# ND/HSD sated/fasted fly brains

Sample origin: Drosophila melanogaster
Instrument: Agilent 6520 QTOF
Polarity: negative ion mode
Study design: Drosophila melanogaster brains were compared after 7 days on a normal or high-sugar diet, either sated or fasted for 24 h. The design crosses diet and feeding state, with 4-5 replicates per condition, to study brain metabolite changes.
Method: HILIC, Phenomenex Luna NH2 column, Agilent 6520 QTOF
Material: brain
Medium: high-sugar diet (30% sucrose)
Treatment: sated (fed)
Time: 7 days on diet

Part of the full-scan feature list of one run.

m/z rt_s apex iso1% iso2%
192.903 372 8.5e2 - -
380.085 372 8.0e2 - -
221.011 372 7.5e2 - -
969.004 372 6.3e2 - -
173.957 373 1.6e3 - -
292.891 373 7.8e2 - -
1030.013 374 1.0e3 26 -
739.513 374 7.1e2 - -
205.160 375 6.9e2 - -
217.024 375 6.4e2 - -
717.525 376 8.4e2 - -
249.032 377 1.3e3 - -
621.104 377 6.6e2 - -
233.042 378 7.9e2 - -
201.036 379 8.6e2 - -
176.928 380 7.9e2 - -
343.263 381 1.1e3 - -
448.139 381 7.0e2 - -
233.046 382 9.5e2 - -
715.521 382 7.1e2 - -
115.072 384 1.0e3 - -
621.096 384 6.4e2 - -
180.059 385 8.0e2 - -
738.506 386 1.1e3 - -
161.044 389 8.0e2 - -
282.083 390 1.6e3 - -
293.183 391 8.1e2 - -
225.077 391 6.5e2 - -
285.044 392 8.3e2 - -
269.212 393 7.1e2 - -
706.996 394 6.8e2 - -
233.043 396 1.1e3 - -
1042.041 397 6.8e2 - -
507.271 398 9.1e2 - -
1034.992 398 6.9e2 - -
138.940 399 9.1e2 - -
715.510 399 8.0e2 - -
727.547 400 1.2e3 - -
1002.922 401 1.5e3 - -
1015.984 401 1.2e3 - -
261.057 401 1.1e3 - -
134.973 401 8.9e2 - -
958.974 401 8.3e2 - -
254.906 401 7.4e2 - -
1031.979 401 6.5e2 - -
208.071 402 2.0e3 - -
143.107 402 1.9e3 - -
174.955 402 1.8e3 - -
235.179 402 9.4e2 - -
135.970 402 7.2e2 - -
212.073 402 7.1e2 - -
299.258 402 6.9e2 - -
115.065 403 1.3e3 - -
249.028 403 1.2e3 - -
192.902 403 1.2e3 - -
286.915 403 1.0e3 - -
138.018 403 9.7e2 - -
129.090 403 7.5e2 - -
155.946 404 1.6e3 - -
285.099 405 2.1e3 - -
210.920 405 1.7e3 - -
256.234 405 1.0e3 - -
388.815 405 7.5e2 - -
715.517 405 7.3e2 - -
241.214 405 6.9e2 - -
239.080 405 6.8e2 - -
233.046 406 9.3e2 - -
297.242 406 6.3e2 - -
121.030 407 8.4e2 - -
152.935 409 7.5e2 - -
659.510 409 6.5e2 - -
235.183 410 6.4e2 - -
293.179 413 6.8e2 - -
363.094 414 1.3e3 - -
177.039 415 8.3e2 - -
295.156 415 8.2e2 - -
687.543 418 1.1e3 53 -
292.890 419 1.1e3 - -
481.256 420 9.5e2 - -
254.957 420 6.7e2 - -
205.159 421 8.3e2 - -
342.111 422 1.1e3 - -
197.153 423 8.4e2 - -
1000.926 424 1.4e3 - -
174.957 425 1.3e3 - -
161.045 426 6.8e2 - -
292.887 428 8.8e2 - -
288.906 429 7.1e2 - -
256.233 430 7.3e2 - -
270.880 431 1.2e3 - -
712.485 431 6.9e2 - -
197.151 433 6.7e2 - -
241.213 434 6.7e2 - -
148.043 435 1.8e3 - -
138.939 437 8.9e2 - -
256.235 438 9.1e2 - -
120.040 438 7.6e2 - -
1000.919 439 1.4e3 - -
129.091 439 7.3e2 - -
435.084 441 7.6e2 - -
210.922 442 1.7e3 - -
1015.985 443 1.1e3 - -
254.959 443 6.4e2 - -
1000.924 444 1.5e3 - -
120.038 444 9.3e2 - -
173.957 445 1.9e3 - -
983.997 445 1.5e3 - -
155.947 445 1.4e3 - -
958.976 445 7.7e2 - -
176.045 446 2.0e3 - -
177.039 446 1.0e3 - -
288.909 446 7.8e2 - -
156.948 447 1.3e3 - -
279.231 447 6.8e2 - -
176.929 448 9.3e2 - -
233.923 448 8.5e2 - -
730.569 448 7.1e2 - -
286.911 449 1.7e3 - -
121.030 449 1.2e3 - -
738.507 449 1.0e3 - -
860.534 449 9.7e2 - -
179.056 449 8.9e2 - -
253.014 449 6.5e2 - -
176.982 450 1.5e3 - -
94.980 450 7.6e2 - -
234.924 451 6.5e2 - -
336.897 452 1.7e3 - -
186.972 452 8.1e2 - -
253.019 452 7.6e2 - -
968.999 452 6.6e2 - -
174.955 453 1.9e3 - -
281.249 453 8.1e2 - -
210.922 457 1.9e3 - -
129.091 457 6.6e2 - -
234.919 458 6.6e2 - -
120.038 459 7.9e2 - -
293.177 460 8.5e2 - -
378.086 460 7.2e2 - -
256.235 461 8.0e2 - -
212.074 461 7.5e2 - -
258.920 462 1.8e3 - -
435.082 464 1.3e3 - -
253.216 464 7.9e2 - -
138.941 466 8.8e2 - -
254.959 466 8.4e2 - -
254.904 467 8.5e2 - -
715.509 467 6.7e2 - -
193.054 469 1.5e3 - -
270.879 471 1.2e3 - -
119.975 471 1.1e3 - -
177.041 472 8.5e2 - -
176.926 473 7.0e2 - -
121.031 475 7.5e2 - -
177.037 476 6.3e2 - -
281.251 478 7.3e2 - -
254.958 478 6.8e2 - -
176.984 480 9.9e2 - -
233.922 481 8.9e2 - -
358.876 481 6.5e2 - -
249.034 484 1.5e3 - -
205.161 484 7.7e2 - -
209.068 485 8.3e2 - -
285.099 486 1.9e3 - -
170.042 486 6.5e2 - -
254.955 486 6.4e2 - -
176.980 487 8.7e2 - -
138.938 489 7.9e2 - -
254.903 489 6.6e2 - -
134.972 490 1.1e3 - -
192.902 490 1.1e3 - -
206.012 490 1.1e3 - -
135.970 492 6.7e2 - -
180.033 493 1.3e3 - -
206.009 495 1.4e3 - -
124.990 495 7.8e2 - -
325.023 497 7.1e2 - -
261.058 498 9.9e2 - -
254.903 498 6.8e2 - -
88.041 499 1.0e3 - -
285.046 500 1.0e3 - -
288.908 501 8.2e2 - -
199.071 501 7.4e2 - -
286.912 502 1.2e3 - -
134.971 504 1.1e3 - -
253.019 504 9.0e2 - -
171.011 505 1.1e3 - -
281.249 506 8.5e2 - -
283.986 506 7.6e2 - -
303.049 506 6.6e2 - -
305.045 506 6.3e2 - -
156.947 507 1.2e3 - -
173.958 508 1.6e3 - -
177.039 508 8.3e2 - -
120.038 509 7.0e2 - -
205.158 509 6.5e2 - -
289.065 509 6.3e2 - -
208.016 510 7.6e2 - -
325.027 510 7.3e2 - -
247.045 512 2.1e3 - -
337.214 512 8.2e2 - -
288.907 513 7.3e2 - -
208.070 514 1.4e3 - -
233.926 514 8.3e2 - -
738.508 514 6.7e2 - -
128.033 514 6.5e2 - -
285.048 515 8.2e2 - -
138.939 515 8.0e2 - -
253.217 516 9.0e2 - -
857.517 516 7.7e2 54 -
359.254 517 6.4e2 - -
176.928 518 9.2e2 - -
716.521 521 8.9e2 - -
135.970 522 6.5e2 - -
133.991 523 1.4e3 - -
135.032 523 1.3e3 - -
144.110 523 9.6e2 - -
233.922 524 8.5e2 - -
235.181 524 7.5e2 - -
256.096 525 8.1e2 - -
268.074 526 7.6e2 - -
233.044 528 1.4e3 - -
249.032 528 1.3e3 - -
98.952 528 1.1e3 - -
288.908 528 8.6e2 - -
138.938 528 8.6e2 - -
539.138 528 8.2e2 - -
256.236 528 7.9e2 - -
317.116 528 6.8e2 - -
254.958 529 9.5e2 - -
958.972 529 7.2e2 - -
122.967 529 7.0e2 - -
210.921 531 1.7e3 - -
292.072 531 6.9e2 - -
171.100 532 7.9e2 - -
270.881 533 1.3e3 - -
254.903 533 9.0e2 - -
204.913 533 7.1e2 - -
235.183 533 6.8e2 - -
417.073 534 7.6e2 - -
358.878 534 6.8e2 - -
585.341 535 1.1e3 39 -
485.299 535 7.0e2 - -
256.094 537 9.1e2 - -
120.039 537 7.5e2 - -
138.941 537 7.2e2 - -
210.915 540 1.5e3 - -
156.950 540 1.1e3 - -
199.171 540 8.8e2 - -
313.933 540 7.6e2 - -
197.020 540 7.4e2 - -
94.981 540 7.1e2 - -
983.994 541 1.1e3 - -
691.975 541 9.1e2 - -
134.973 541 8.7e2 - -
129.092 542 2.1e3 - -
800.579 542 7.7e2 - -
352.083 544 1.4e3 - -
176.047 544 1.2e3 - -
842.585 544 8.3e2 - -
798.560 544 6.9e2 - -
186.973 544 6.7e2 - -
318.096 545 1.9e3 - -
838.552 545 8.5e2 - -
836.538 546 1.7e3 45 -
210.916 546 1.1e3 - -
177.040 546 9.4e2 - -
834.525 546 9.2e2 - -
795.929 546 6.8e2 - -
61.989 547 1.3e3 - -
254.906 547 7.0e2 - -
852.517 547 6.5e2 - -
138.942 550 7.5e2 - -
204.911 550 6.4e2 - -
270.877 551 7.9e2 - -
770.532 552 2.1e3 59 -
800.547 552 1.2e3 50 -
210.919 552 9.8e2 - -
827.498 552 7.2e2 61 -
848.496 553 6.8e2 - -
247.043 554 1.0e3 - -
256.092 554 8.0e2 - -
846.482 555 1.3e3 43 -
285.099 556 1.6e3 - -
844.480 556 9.2e2 55 -
792.558 556 8.6e2 - -
699.495 557 1.9e3 46 -
826.493 557 1.5e3 - -
997.013 557 7.7e2 - -
701.510 558 9.3e2 - -
697.480 559 1.8e3 - -
199.169 559 8.2e2 - -
134.972 559 7.3e2 - -
392.761 560 6.7e2 - -
772.519 561 2.0e3 - -
171.138 561 1.4e3 - -
774.529 561 1.3e3 - -
844.470 562 9.9e2 - -
698.485 562 8.4e2 - -
281.248 563 1.2e3 - -
807.990 563 6.5e2 - -
184.009 564 1.4e3 - -
235.181 564 1.1e3 - -
202.048 564 7.8e2 - -
773.524 565 1.1e3 - -
695.463 566 1.8e3 45 -
842.464 566 1.1e3 52 -
771.498 567 7.3e2 - -
283.263 568 2.0e3 - -
279.231 568 1.0e3 - -
415.224 568 6.6e2 - -
819.442 569 1.8e3 - -
770.502 569 1.4e3 48 -
840.444 569 1.1e3 48 91
794.451 570 7.1e2 - -
183.015 571 1.1e3 - -
760.751 571 7.7e2 - -
413.209 571 7.5e2 - -
768.480 572 7.6e2 52 -
838.433 574 1.0e3 - -
796.451 575 1.1e3 - -
691.434 576 1.2e3 - -
794.438 577 1.3e3 53 -
115.075 580 1.5e3 - -
776.450 580 1.5e3 44 -
691.973 580 8.6e2 - -
842.464 580 8.4e2 43 -
258.922 580 7.2e2 - -
794.937 580 6.6e2 103 -
249.034 582 1.2e3 - -
233.043 583 1.1e3 - -
233.920 584 7.3e2 - -
728.450 585 1.7e3 59 -
292.891 585 9.9e2 - -
336.900 585 7.8e2 - -
325.019 585 7.2e2 - -
281.249 586 6.5e2 - -
483.115 587 1.4e3 - -
728.556 587 1.1e3 - -
176.930 587 7.1e2 - -
138.941 588 7.3e2 - -
254.904 589 8.4e2 - -
270.880 590 8.6e2 - -
210.923 591 1.6e3 - -
539.138 591 1.3e3 27 -
310.897 591 6.9e2 - -
174.956 592 1.3e3 - -
742.534 592 8.3e2 - -
188.939 592 6.9e2 - -
120.038 593 6.7e2 - -
1015.984 593 6.7e2 - -
261.058 593 6.5e2 - -
742.537 595 9.7e2 - -
171.136 595 8.2e2 - -
233.923 596 1.2e3 - -
234.922 596 8.1e2 - -
122.968 597 9.3e2 - -
254.906 597 6.6e2 - -
288.909 598 1.3e3 - -
740.520 598 6.6e2 - -
208.070 600 9.7e2 - -
258.919 601 7.6e2 - -
325.015 603 8.7e2 - -
335.926 604 7.1e2 - -
628.176 605 1.4e3 - -
156.947 605 9.3e2 - -
414.059 605 8.7e2 - -
375.949 606 1.9e3 - -
171.139 606 1.0e3 - -
174.951 606 8.9e2 - -
322.040 606 7.0e2 - -
164.000 607 1.8e3 - -
254.957 607 1.0e3 - -
241.977 608 1.7e3 - -
726.542 608 6.7e2 - -
79.958 609 7.3e2 - -
543.015 609 7.1e2 - -
272.999 610 1.2e3 - -
499.049 610 1.1e3 - -
310.995 610 9.3e2 - -
433.972 611 1.0e3 - -
521.031 612 1.0e3 - -
156.950 612 7.2e2 - -
417.999 613 1.9e3 - -
181.965 613 1.6e3 - -
297.972 613 1.3e3 - -
319.953 613 9.7e2 - -
376.960 613 9.0e2 - -
288.974 613 6.9e2 - -
779.467 616 7.7e2 - -
891.470 617 1.6e3 40 -
256.234 618 6.6e2 - -
208.069 619 1.0e3 - -
983.998 619 6.7e2 - -
273.000 620 9.2e2 - -
233.046 620 8.8e2 - -
335.927 620 8.0e2 - -
890.966 622 1.9e3 68 -
889.964 623 9.1e2 - -
325.021 624 7.9e2 - -
156.948 625 1.4e3 - -
